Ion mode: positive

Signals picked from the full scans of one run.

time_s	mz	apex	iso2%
24	101.051	8.8e0	-
24	135.944	8.0e0	-
24	101.096	3.0e0	-
25	113.971	2.4e1	-
26	111.030	2.1e1	-
26	195.923	5.1e0	-
26	350.904	2.0e0	-
28	144.979	7.1e0	-
28	130.029	5.1e0	-
30	117.945	1.5e1	-
30	112.031	3.0e0	-
31	230.988	2.0e0	-
31	101.966	2.0e0	-
32	113.968	2.6e1	-
32	157.048	6.1e0	-
33	224.011	4.1e0	-
33	105.974	3.0e0	-
33	117.934	1.3e1	-
33	185.942	3.0e0	-
34	130.973	6.2e1	-
34	186.965	4.1e1	-
35	303.897	1.3e1	-
35	114.977	5.1e0	-
36	328.866	3.0e0	-
36	111.032	2.4e1	-
36	147.959	6.1e0	-
37	102.021	8.1e0	-
37	115.111	3.0e0	-
38	101.092	6.1e0	-
38	247.072	4.1e0	-
38	143.961	3.1e1	-
38	299.097	4.1e0	-
42	153.041	8.0e1	-
42	215.931	1.4e1	-
42	184.961	6.7e1	-
42	424.923	1.9e1	-
43	269.953	7.9e1	-
43	265.936	4.6e1	-
43	655.863	2.2e1	-
44	157.034	2.2e1	-
